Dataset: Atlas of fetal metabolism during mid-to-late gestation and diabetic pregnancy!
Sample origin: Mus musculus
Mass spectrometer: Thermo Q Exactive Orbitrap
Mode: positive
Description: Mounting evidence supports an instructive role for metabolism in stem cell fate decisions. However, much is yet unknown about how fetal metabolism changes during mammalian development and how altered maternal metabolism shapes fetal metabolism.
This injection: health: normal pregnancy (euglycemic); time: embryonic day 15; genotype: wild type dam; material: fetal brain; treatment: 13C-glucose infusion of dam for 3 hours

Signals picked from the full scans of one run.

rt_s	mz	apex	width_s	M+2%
1306	140.0210	5.9e3	164	-
1306	223.0500	5.7e3	178	-
1306	342.1690	5.2e3	209	-
1306	298.9213	3.9e3	45	-
1309	212.0134	5.4e4	168	-
1309	419.9141	6.6e3	146	-
1309	271.2259	4.5e3	27	-
1309	104.0427	3.6e3	41	-
1313	250.9936	4.0e4	171	-
1313	282.9244	6.3e3	153	-
1313	142.1225	4.7e3	132	-
1313	232.1174	4.5e3	79	-
1316	212.1387	1.3e4	117	-
1316	445.1637	4.4e3	122	-
1316	244.9327	3.8e3	79	-
1320	167.0464	9.2e3	216	-
1320	437.9238	6.8e3	153	-
1320	348.9779	4.2e3	42	-
1320	213.1321	3.8e3	38	-
1323	121.0189	2.8e4	220	-
1323	233.9672	1.8e4	174	-
1323	196.9666	1.1e4	167	-
1323	274.9587	9.1e3	157	-
1323	188.0241	5.7e3	195	-
1323	179.0102	4.5e3	55	-
1323	277.9690	4.0e3	28	-
1327	174.0007	2.9e4	167	-
1327	162.0451	1.4e4	223	-
1327	199.9797	1.0e4	164	-
1327	155.9899	6.8e3	171	-
1327	437.8974	6.6e3	150	-
1327	217.9494	6.3e3	150	-
1327	143.0301	6.3e3	209	-
1327	259.9622	5.2e3	101	-
1327	275.9561	4.9e3	146	-
1327	189.1228	4.3e3	168	-
1330	95.0399	1.3e4	202	-
1330	203.0061	6.8e3	146	-
1330	325.9597	5.6e3	150	-
1330	471.8819	4.7e3	56	-
1330	342.2011	3.8e3	42	-
1334	346.9810	3.5e4	177	-
1334	173.0167	3.0e4	167	-
1334	163.0291	2.6e4	216	-
1334	277.9568	1.3e4	167	-
1334	84.0449	6.0e3	216	-
1334	240.9973	4.5e3	52	-
1334	112.0507	4.2e3	62	-
1334	341.9369	4.1e3	42	-
1334	239.9316	3.8e3	38	-
1337	269.0039	1.8e4	170	-
1337	195.9769	1.7e4	153	-
1337	157.0282	1.2e4	188	-
1337	247.9823	1.1e4	161	-
1337	245.0194	7.1e3	146	-
1337	260.9970	6.8e3	160	-
1337	375.9243	5.7e3	125	-
1337	118.0056	5.5e3	154	-
1337	142.0516	4.6e3	157	-
1337	132.0565	3.7e3	38	-
1341	119.0396	1.4e5	227	-
1341	166.0642	1.6e4	216	-
1341	125.0379	1.0e4	206	-
1341	125.0194	5.0e3	178	-
1341	183.0269	4.0e3	25	-
1341	118.0907	3.8e3	69	-
1344	139.0291	1.4e4	213	-
1344	163.0326	1.3e4	160	-
1344	215.9731	1.1e4	154	-
1344	168.0435	1.0e4	216	-
1344	218.9839	5.8e3	154	-
1344	217.0064	5.3e3	143	-
1344	153.9576	4.1e3	28	-
1344	73.0654	4.0e3	35	-
1344	175.1075	3.8e3	49	-
1348	138.0703	7.4e3	202	-
1348	219.9708	6.3e3	129	-
1348	82.0142	5.1e3	143	-
1348	182.0286	5.1e3	125	-
1348	123.0071	4.5e3	21	-
1348	316.9903	4.3e3	24	-
1348	171.1202	4.2e3	171	-
1348	213.1802	3.9e3	42	-
1351	166.0459	7.3e4	227	-
1351	182.0234	5.9e4	220	-
1351	403.9368	7.5e3	154	-
1351	187.1075	5.1e3	107	-
1351	104.0990	4.9e3	76	-
1355	141.0507	4.2e4	209	-
1355	140.9969	1.7e4	227	-
1355	96.9576	1.3e4	160	-
1355	197.0086	1.1e4	118	-
1355	202.9178	4.3e3	17	-
1358	139.0177	1.3e5	199	-
1358	186.9438	4.5e4	164	16
1358	122.0063	3.9e4	164	-
1358	120.9723	3.7e4	164	-
1358	162.9288	3.6e4	164	-
1358	203.9554	2.8e4	164	-
1358	136.9496	2.1e4	157	-
